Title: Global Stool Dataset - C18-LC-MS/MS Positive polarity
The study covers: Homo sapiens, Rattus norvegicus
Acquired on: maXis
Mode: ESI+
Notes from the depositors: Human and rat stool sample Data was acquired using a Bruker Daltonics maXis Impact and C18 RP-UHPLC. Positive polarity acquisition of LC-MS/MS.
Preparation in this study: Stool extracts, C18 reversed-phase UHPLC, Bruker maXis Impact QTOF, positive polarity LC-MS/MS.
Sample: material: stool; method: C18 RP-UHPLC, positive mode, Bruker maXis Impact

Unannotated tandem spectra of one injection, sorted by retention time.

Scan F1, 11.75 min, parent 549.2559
64.9031 3
135.1246 4
137.0586 3
148.0835 3
164.0117 6
287.1142 3
301.1931 3
383.1928 4
419.2137 3
421.0716 4
449.2379 4
450.2428 4
462.2330 4
490.2407 4
515.3309 4
521.2579 13
523.2784 7
534.4020 4
547.2806 3
547.3754 4
547.4418 4
549.2584 100

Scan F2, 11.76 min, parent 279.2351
97.0354 9
111.1230 9
121.1063 10
122.9971 10
125.0980 11
136.1293 11
149.0258 100
150.0222 10
175.1465 12
179.1466 11
180.0603 10
189.0070 10
200.0858 13
207.0925 13
215.1753 11
218.1245 10
229.1249 11
246.1314 9
254.0655 9
272.8696 10
273.1389 17
274.0990 9

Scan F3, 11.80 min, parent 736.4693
130.0513 4
162.0238 21
165.0940 67
179.0510 59
180.0502 11
181.0435 4
233.0627 15
245.0666 5
291.0672 7
308.0953 100
309.1003 25
310.0985 5
429.3796 5

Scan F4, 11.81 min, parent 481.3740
109.1065 28
137.1404 28
148.0766 28
150.0594 34
165.0934 100
169.0195 31
171.0594 28
203.1480 29
211.9284 38
225.9981 29
257.1074 32
257.1807 29
257.2536 29
313.1921 32
321.2844 36
326.2750 29
374.2441 29
374.2979 30
398.0766 36
414.2967 32
461.4329 36
479.3533 38

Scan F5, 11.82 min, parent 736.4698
130.0585 5
144.0115 4
162.0244 29
163.0256 4
165.0937 53
166.0953 12
170.0318 4
179.0506 68
180.0496 8
181.0455 8
187.0584 5
205.1256 7
233.0614 30
245.0624 6
290.0819 8
291.0744 10
308.0952 100
309.0981 11
310.0923 6

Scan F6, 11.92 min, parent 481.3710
123.0456 22
127.0174 22
149.0991 95
150.0985 23
166.0449 24
189.1275 26
220.9786 22
263.1982 27
329.2935 26
333.2406 25
337.2166 31
351.2842 25
359.1929 25
379.2782 24
396.0872 24
451.3631 41
453.3701 33
460.2734 25
465.3332 30
479.3094 27
479.3566 31
481.3694 100

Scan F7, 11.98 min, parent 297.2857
91.0570 19
93.0716 38
95.0881 30
97.0669 34
97.1029 18
107.0879 74
109.1027 34
111.0825 25
111.1187 14
121.1032 87
125.0988 14
135.1190 100
136.1225 20
139.1145 21
149.1349 80
153.1292 13
163.1508 40
177.1664 29
191.1821 22
205.1989 13
247.2458 53
265.2568 21

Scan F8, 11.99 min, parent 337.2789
116.9861 10
128.9852 11
139.9928 10
154.0030 12
155.0210 11
157.0222 12
159.1239 12
167.0431 11
169.0379 11
174.9857 18
179.0116 11
182.9962 10
185.0645 14
186.0133 11
191.0284 13
198.9969 10
203.0284 13
209.0016 13
213.0731 10
263.7606 12
314.3614 12
337.2748 100

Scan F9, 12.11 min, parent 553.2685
126.9616 11
151.0911 8
187.0673 9
194.9908 9
200.0078 9
241.1954 14
274.2279 10
283.9507 11
300.1735 9
322.2122 11
326.0894 8
337.2711 12
370.2121 8
412.3566 10
419.1946 21
430.2711 9
453.2544 8
455.3886 10
467.1313 10
493.3582 9
551.3575 14
553.2634 100

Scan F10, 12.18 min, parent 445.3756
107.0859 9
123.1193 9
137.0989 10
149.0984 43
163.1181 10
165.0932 100
165.1558 9
166.0945 26
177.0920 21
189.1295 13
191.1089 8
193.1261 14
199.1083 11
203.1107 13
204.1126 9
205.1258 40
206.1272 10
219.1403 10
231.1400 21
298.2788 8
399.3203 13
428.3705 9

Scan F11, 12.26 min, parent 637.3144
147.1189 12
239.0476 8
327.2334 6
335.2590 7
337.0293 36
338.0297 6
393.0920 36
394.0940 6
469.1267 11
525.1906 37
526.1926 11
581.2531 100
582.2554 36
583.2568 6
637.3138 37

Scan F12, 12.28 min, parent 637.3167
147.1194 11
239.0519 7
295.1159 4
327.2355 8
335.2632 4
337.0292 45
393.0931 39
394.0957 9
469.1252 12
525.1890 39
526.1938 13
581.2525 100
582.2574 31
583.2595 6
637.3169 30

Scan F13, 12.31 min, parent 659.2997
133.1062 10
147.1190 6
151.1474 5
184.8453 5
187.0273 6
203.0244 9
216.0194 5
303.0943 6
335.2561 12
336.2803 6
341.2354 9
344.2337 6
345.1979 6
347.2692 7
348.2652 7
370.2010 9
392.1687 5
402.2477 6
447.1703 6
583.2651 9
621.2476 6
659.2991 100

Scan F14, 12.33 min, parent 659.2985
144.0862 8
145.1022 7
235.1339 8
261.1871 8
289.1461 7
303.2603 7
312.7594 7
323.2264 8
333.1724 7
335.2597 25
347.3014 14
375.8607 7
381.2132 7
387.1900 8
391.1702 7
413.0351 7
419.3065 7
493.3448 8
537.6202 7
583.2591 10
635.2975 7
659.3053 100

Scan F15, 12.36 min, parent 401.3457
109.0677 7
121.0699 4
137.0617 100
138.0644 14
151.0771 7
163.0772 18
164.0799 6
177.0930 34
178.0978 6
191.1068 18

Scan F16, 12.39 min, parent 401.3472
109.0673 7
137.0615 100
138.0654 11
149.0966 5
151.0764 8
163.0766 19
177.0936 30
178.0965 8
191.1092 12

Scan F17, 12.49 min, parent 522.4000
98.9876 18
121.0649 9
122.8605 10
123.0567 9
134.0732 9
155.0166 13
165.0952 20
173.0092 9
200.0666 9
268.2889 10
278.1222 10
316.2347 11
343.2684 12
350.3853 100
351.3030 9
351.3882 22
368.3966 23
369.3900 8
448.3630 11
484.4123 9
504.3838 21
522.4072 28

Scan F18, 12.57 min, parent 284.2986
93.0707 8
105.0706 15
115.9662 23
116.1126 9
121.0759 10
123.1192 9
130.1233 10
138.0682 9
139.1096 8
151.1154 9
159.1198 12
163.1557 14
185.1452 9
192.8757 9
197.1310 15
200.1595 8
202.8744 12
230.8853 12
233.9010 13
247.2576 10
251.9177 10
284.2987 100

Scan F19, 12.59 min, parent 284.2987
102.0954 7
107.0893 7
119.0873 10
134.0922 7
135.1190 14
153.1243 8
166.8299 8
171.1190 11
192.8739 8
193.0251 7
193.8783 8
194.8657 11
210.8908 11
220.8754 17
228.8989 7
230.8696 9
230.8851 9
234.9068 9
247.9158 7
261.8975 10
282.2307 9
284.2997 100

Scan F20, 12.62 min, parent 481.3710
135.1107 15
154.1010 15
156.9633 20
165.0907 16
165.1315 16
184.0725 13
188.0855 14
203.1795 13
205.1250 14
223.9282 13
225.1459 20
239.0355 14
266.0920 13
282.9660 14
283.1800 13
309.1830 14
311.2939 15
337.2765 13
340.9590 13
447.2191 17
479.3149 22
481.3712 100

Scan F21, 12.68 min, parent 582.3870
98.9866 21
133.1059 11
138.1312 12
150.9250 9
155.0140 23
156.0220 10
163.1505 9
170.9682 11
173.0261 19
177.0564 10
215.1842 9
263.1242 9
281.1804 10
365.6716 9
389.2690 9
397.3720 100
398.3767 32
410.3578 10
423.2938 9
459.7449 17
565.3875 9
580.3613 9

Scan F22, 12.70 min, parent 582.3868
98.9885 19
146.9899 10
155.0095 18
155.1023 10
168.0695 9
173.0229 14
235.1489 10
292.8213 9
301.1502 11
323.3290 14
327.2250 11
346.3950 10
364.3578 14
396.8078 10
397.3756 100
398.3787 20
399.3784 15
410.3684 18
420.8438 10
436.1291 10
477.3385 12
567.3604 13

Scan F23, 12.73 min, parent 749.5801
123.1160 7
135.1203 6
161.1335 4
175.1517 8
195.1393 8
201.1681 6
203.1850 5
207.1389 5
215.1785 6
229.1924 5
243.1800 5
244.2149 5
261.1932 8
263.2010 5
321.2553 11
339.2746 16
355.2658 6
357.2827 100
358.2878 35
359.2948 5
714.5714 5
747.4376 8

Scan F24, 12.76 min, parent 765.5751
149.1336 4
193.1208 4
215.1822 5
229.1949 4
245.1559 6
247.1712 4
261.1852 5
275.2055 4
309.2619 16
310.2675 9
337.2547 8
339.2695 6
355.2682 50
356.2729 8
357.2835 100
358.2875 31
373.2776 13
374.2787 6
729.5596 14
730.5548 11

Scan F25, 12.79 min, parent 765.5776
135.1206 5
147.1165 4
159.1233 5
207.1424 5
215.1801 5
245.1565 8
249.1822 7
275.2024 5
309.2596 17
310.2671 6
321.2566 5
337.2579 14
338.2617 5
339.2743 11
355.2667 61
355.3328 5
356.2727 23
357.2836 100
358.2841 13
373.2767 13
729.5539 19
730.5658 6

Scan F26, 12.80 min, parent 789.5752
133.9948 11
169.1171 12
178.8752 10
184.0810 20
190.8957 10
205.9771 10
215.2160 10
299.0476 12
305.2115 11
397.2842 10
410.4606 11
454.3601 16
459.3012 13
461.8480 13
535.1741 11
605.3458 10
657.4551 13
713.9658 10
786.5551 11
787.5634 92
787.7194 18
789.5750 100

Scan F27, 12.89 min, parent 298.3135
107.0849 5
110.1133 5
115.9647 5
128.0657 7
130.1254 5
135.1247 8
144.1359 6
182.9015 7
186.2121 5
190.0043 5
191.1788 5
197.1447 7
199.8613 6
210.8873 5
216.8903 10
223.1319 6
230.0285 5
235.8930 7
257.2583 5
263.2528 6
282.2866 7
298.3145 100

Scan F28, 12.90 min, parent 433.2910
109.1178 14
113.0032 56
137.0600 19
151.0776 100
152.0793 23
169.0296 23
170.9939 16
177.0801 14
185.0236 14
187.0392 20
187.1273 23
191.1129 23
203.1203 15
216.1387 39
231.1520 25
258.1897 16
376.2291 16
377.2334 37
413.1635 14
418.2718 15
431.3306 13
433.2946 28

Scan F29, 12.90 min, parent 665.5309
157.0988 9
177.1183 9
215.1141 9
234.0617 10
271.2205 9
285.8088 13
312.2933 23
313.2992 13
321.2441 9
328.2410 10
334.1556 9
338.2723 9
388.0187 9
438.3356 9
458.2115 9
506.5030 13
524.5087 100
525.5197 31
526.5137 13
606.2463 9
658.5619 11
663.4496 10

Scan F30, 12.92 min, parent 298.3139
95.0839 20
97.0686 9
100.0781 9
102.0935 17
103.0952 9
108.0930 9
116.1095 21
130.0799 10
135.1176 9
144.0928 10
146.1041 9
159.0129 9
162.9015 9
173.0894 8
187.8838 9
197.0971 9
207.8900 8
238.1297 9
247.2440 11
248.0904 9
296.3244 9
298.3135 100

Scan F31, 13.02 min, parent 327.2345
115.9644 22
141.0004 13
179.1782 13
189.9190 13
192.8669 11
202.8659 11
203.1764 11
215.8957 10
220.8865 13
221.8665 12
230.8655 15
233.9052 12
237.9148 14
238.8885 19
239.0844 12
245.2274 11
251.9226 13
256.2622 12
269.1093 10
325.2080 17
325.2322 11
327.2353 100

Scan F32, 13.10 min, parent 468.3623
136.0478 12
149.1402 15
151.0732 13
153.1030 12
169.0248 12
175.1565 15
181.0374 12
184.8903 17
186.0653 27
189.1089 13
213.0428 12
215.0027 13
222.0992 13
277.2766 14
295.1303 14
305.2860 21
308.0825 14
368.2673 12
408.3803 12
425.3068 18
466.4248 14
468.3643 100

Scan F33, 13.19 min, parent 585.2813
109.1034 5
131.0868 6
135.1190 5
159.1183 4
165.0908 6
171.1175 7
173.1342 5
181.1032 5
183.1189 5
185.1384 4
209.1369 5
221.1602 8
271.1347 5
284.1258 4
285.1784 4
286.1326 6
287.1530 4
299.1444 100
300.1494 27
301.1604 8
339.2310 5
397.3753 6

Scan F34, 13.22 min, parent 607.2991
130.0865 12
164.1162 12
201.1330 11
203.1456 10
299.1330 10
309.1210 15
309.2210 12
327.2377 10
330.2492 16
351.9840 10
365.3267 10
369.2997 9
437.3239 10
445.2324 10
483.2696 10
517.3848 13
546.5682 10
547.0419 10
547.2754 28
548.2869 15
604.4753 13
607.2976 100

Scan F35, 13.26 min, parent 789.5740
140.0741 1
144.0829 1
183.0701 1
327.9048 1
357.2850 2
357.3628 1
358.2844 2
360.2942 1
364.1686 1
397.2718 7
398.2841 2
415.2870 8
416.2849 2
433.2893 2
434.2856 1
552.6580 1
623.3930 1
686.9346 1
698.1865 1
771.5549 1
787.6251 1
789.5739 100

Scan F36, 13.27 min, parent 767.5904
247.1741 4
339.2703 12
357.2829 100
358.2859 31

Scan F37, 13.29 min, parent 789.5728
233.1858 1
321.2434 1
353.9404 1
357.2836 2
358.2866 2
358.3260 1
359.2906 2
397.2760 7
398.2639 2
398.2874 2
401.3885 1
415.2847 7
416.1916 1
416.2910 1
433.2961 4
501.5380 2
636.4565 1
666.5719 1
681.4443 1
787.4925 1
787.5642 2
789.5752 100

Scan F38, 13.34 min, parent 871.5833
133.0935 6
147.0449 6
243.0347 7
335.9924 6
438.2890 7
465.3054 8
523.1159 6
525.5192 6
533.2653 41
534.2741 12
561.2596 7
564.7906 6
592.2779 39
593.2799 73
594.2889 25
594.4201 6
595.2879 9
755.4911 6
787.5957 6
817.4730 6
868.5918 6
871.5847 100

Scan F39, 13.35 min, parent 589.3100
189.1145 4
240.0720 4
273.1635 8
276.1823 5
288.1495 23
289.1629 5
299.1415 14
300.1456 7
301.1581 100
302.1615 22
302.2009 4
303.1636 8
339.2650 4
587.4367 5

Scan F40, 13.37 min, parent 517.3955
110.1340 6
135.1129 5
147.0498 6
163.0334 5
171.0457 5
184.8905 6
234.9411 5
239.9583 5
256.0429 5
256.2370 6
275.1594 5
276.0702 6
284.2547 5
299.1849 5
302.2390 5
311.8415 5
355.2476 5
393.2433 5
401.1465 5
484.3938 6
515.3431 6
517.3906 100

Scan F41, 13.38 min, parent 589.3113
122.9198 7
127.1382 6
159.1633 7
173.1312 7
185.0311 6
190.8928 6
242.2020 8
255.2055 12
272.0523 7
273.2700 7
284.2614 7
288.1561 24
300.1609 8
301.1576 100
302.1629 40
331.7975 7
334.2278 6
378.2641 7
385.0637 8
405.2497 9
451.3058 7
587.4304 8

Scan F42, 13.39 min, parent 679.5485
60.9723 6
117.0974 7
161.0773 7
191.1812 8
205.1846 6
240.0751 6
308.2964 9
310.2007 7
326.3172 24
327.3249 7
328.3088 7
383.1351 7
432.4617 7
520.5153 13
522.5297 7
537.4781 7
538.5263 100
539.5269 43
540.5350 12
676.4744 9
677.4002 7
677.4906 12

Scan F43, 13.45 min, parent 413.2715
112.9934 7
133.1078 10
151.0831 7
164.0755 7
171.0120 15
189.0188 26
191.1124 6
199.0242 7
203.1168 7
252.7359 7
262.9042 7
270.1863 7
301.1458 42
301.2062 7
302.1428 8
302.2993 7
327.2434 10
332.1737 7
345.2423 7
411.2818 7
411.3624 7
413.2756 100

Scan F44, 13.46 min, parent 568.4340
107.0856 44
119.0864 70
131.0876 49
132.0950 47
133.1015 62
145.1035 78
147.1177 45
157.1024 94
159.1198 87
161.1341 64
171.1177 89
175.1497 62
183.1175 59
184.1265 48
185.1344 47
187.1479 46
195.1182 49
197.1322 100
209.1343 56
211.1511 45
237.1696 45
338.2638 52

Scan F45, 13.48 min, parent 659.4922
109.1077 9
163.1117 11
206.9047 12
300.3681 8
315.2019 8
327.2240 9
333.2610 9
351.1933 9
363.2299 9
365.2421 11
365.8866 9
377.2393 11
392.2733 9
401.3725 10
459.2231 8
472.1341 8
643.4268 12
645.4392 8
656.4340 9
656.4759 13
657.4812 37
659.4967 100

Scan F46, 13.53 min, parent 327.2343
115.9583 12
116.0717 10
124.0885 13
126.0603 12
128.9670 10
135.1177 11
149.0162 10
151.0712 12
172.1317 15
194.8683 11
214.0833 11
217.9059 11
229.2213 11
233.9020 15
256.2724 14
257.2565 12
263.8952 15
264.9166 11
284.2963 12
325.2074 22
325.3311 32
327.2357 100

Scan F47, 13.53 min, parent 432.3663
119.0989 14
137.0933 13
151.0770 100
152.0836 38
163.9410 14
164.0850 37
165.0908 16
167.0872 14
169.0263 13
173.0995 18
177.0937 31
184.1186 13
189.0915 24
189.1320 23
190.0987 13
191.1094 52
205.1247 42
295.3059 17
296.3085 13
321.1485 13
351.1970 16
416.1628 18

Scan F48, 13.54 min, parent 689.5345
96.0530 10
173.1294 12
187.1518 9
217.1129 9
249.1281 9
264.2800 10
306.2893 11
321.2596 9
323.1864 10
355.2556 9
374.2469 11
391.3737 10
404.1985 10
406.1991 9
407.2627 11
451.3106 9
518.8385 9
532.5217 10
550.5306 12
686.4520 9
687.4576 11
689.5305 100

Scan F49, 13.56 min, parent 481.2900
151.0808 13
153.0553 20
175.1541 10
191.0164 11
195.0734 12
198.0358 12
218.1330 10
241.0714 10
265.1945 10
300.1690 12
303.1311 10
410.8630 10
418.9771 11
419.6935 12
429.6844 10
435.2594 10
461.4365 12
464.3028 10
465.4943 11
479.2959 11
479.4396 15
481.2875 100

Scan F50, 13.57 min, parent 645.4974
133.0919 8
145.1086 9
173.1291 7
188.0936 7
203.1454 6
264.2734 12
267.1728 7
282.2808 8
316.6795 7
353.2503 6
365.2358 7
454.9150 8
479.2463 7
489.0949 7
515.3483 7
600.4304 8
613.4219 6
619.7348 7
642.4965 10
643.4811 11
643.7400 7
645.5028 100

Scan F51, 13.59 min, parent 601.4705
149.0911 5
178.0703 5
182.1250 5
185.1364 4
197.1359 4
226.1763 5
236.1764 5
236.9836 5
240.9845 5
256.1953 4
281.2029 5
305.2109 5
351.0598 5
351.2423 5
388.2488 6
487.3684 5
515.0951 5
551.2906 5
585.3870 5
599.4315 7
599.4833 7
601.4709 100

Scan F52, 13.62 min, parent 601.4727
125.0976 4
133.1031 4
141.0828 4
157.1332 4
165.0877 4
181.9477 4
200.1501 4
251.1675 5
253.0201 4
261.1824 4
291.2167 4
299.1877 4
329.2743 4
352.7971 4
396.9087 4
399.2846 4
414.2820 4
431.2672 4
435.2889 4
474.1534 4
599.4326 10
601.4744 100

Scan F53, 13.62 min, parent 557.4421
101.0686 2
143.0897 4
184.8928 4
185.8970 3
190.0310 3
242.8530 3
250.8117 3
301.2956 3
324.1043 2
337.1516 3
358.0585 3
377.9737 3
391.9349 2
392.3010 2
422.2294 2
466.2485 3
472.4323 2
525.3725 3
555.2877 3
555.3965 3
555.4166 3
557.4424 100

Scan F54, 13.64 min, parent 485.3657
137.0511 8
151.0791 8
162.9722 6
163.1498 8
164.8069 6
184.8901 6
186.1409 8
191.0737 6
200.0349 7
235.1509 7
237.0537 6
282.9619 7
287.3221 7
323.2460 8
343.2358 6
374.0803 8
442.0583 8
450.8025 8
452.1118 7
483.2036 7
483.3515 48
485.3657 100

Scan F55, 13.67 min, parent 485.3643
137.0605 5
138.0583 4
141.0286 4
156.9937 5
181.0989 6
184.8900 4
191.0079 5
191.1947 5
215.0114 5
228.0514 4
230.9241 4
235.1754 4
266.7891 5
302.2488 5
303.1791 5
345.2846 5
381.1452 5
396.1768 5
418.2688 4
482.2767 8
483.3555 23
485.3692 100

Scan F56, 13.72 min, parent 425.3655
116.9705 2
126.9700 3
127.0417 2
143.0025 3
158.9982 4
167.0432 2
173.0108 2
174.9921 3
184.9894 3
227.0410 2
257.1157 2
261.0992 2
275.1216 2
323.1543 2
326.7546 2
326.9774 2
337.1738 2
348.8584 2
377.2553 2
382.4466 2
423.2508 2
425.3647 100

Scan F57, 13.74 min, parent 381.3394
72.0186 14
100.9709 14
113.1012 16
142.0788 13
184.8786 14
201.0430 14
219.0793 16
231.1449 13
237.1031 12
241.0247 12
250.8405 15
258.0793 16
269.1257 12
283.2601 15
287.1710 16
301.2065 13
303.3145 12
321.3268 13
338.3467 17
345.2371 14
353.0364 13
381.3383 100

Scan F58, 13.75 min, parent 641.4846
133.0827 9
162.1032 10
179.1224 10
219.1303 9
250.1483 9
261.1556 15
270.2813 10
273.1877 9
276.2088 11
319.1924 9
335.1150 12
348.2319 16
350.2560 9
434.0837 9
491.2865 9
515.9304 9
530.0128 9
566.7340 10
637.4238 9
639.3167 9
639.4472 20
641.4805 100

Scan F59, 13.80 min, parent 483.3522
150.1418 8
185.0105 7
197.0515 7
200.9698 7
215.0296 7
229.1461 7
264.2737 9
270.1348 8
280.0847 7
297.1157 7
315.1926 7
339.1742 7
345.2603 7
349.1675 8
370.9741 8
380.1342 8
384.3119 8
411.1660 6
420.6925 7
436.8845 7
480.3214 7
483.3531 100

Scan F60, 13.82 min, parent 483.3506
104.0700 11
122.0330 9
136.0802 10
137.0558 10
190.9089 10
194.0832 11
208.2163 10
209.1151 11
237.1425 12
239.1824 10
264.2650 10
275.8549 11
283.2495 10
289.0992 12
298.9230 11
299.1980 13
358.9768 12
425.3464 11
480.1715 10
480.3588 10
481.2655 29
483.3560 100

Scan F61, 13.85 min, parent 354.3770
101.0643 4
102.0981 4
107.0555 4
107.0946 5
146.1226 5
159.1199 4
163.1139 5
166.1848 4
172.1724 5
188.1937 4
200.1981 4
215.2733 4
217.0882 4
232.8121 4
273.0782 4
284.2981 57
285.3017 9
287.1462 4
312.3406 4
344.0732 4
352.3634 6
354.3753 100

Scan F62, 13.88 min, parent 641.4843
155.0915 12
157.1056 12
165.0901 11
169.1035 10
177.1244 10
193.1232 11
193.1647 11
222.1284 13
249.1481 15
284.2537 13
330.2485 10
388.2597 12
471.4990 11
474.0750 10
476.7404 11
550.6874 11
575.7780 11
622.8989 11
639.4120 19
639.4553 26
639.6091 13
641.4783 100

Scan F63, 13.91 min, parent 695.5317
146.9155 10
190.8998 11
209.0603 11
247.8361 10
269.2653 10
294.2126 10
301.2989 9
389.2358 10
401.3078 13
402.4643 10
427.3243 13
503.3869 10
519.8375 13
536.3132 12
552.5259 20
553.5455 10
559.1771 11
604.0239 15
648.2650 10
649.9971 10
693.1221 10
695.5256 100
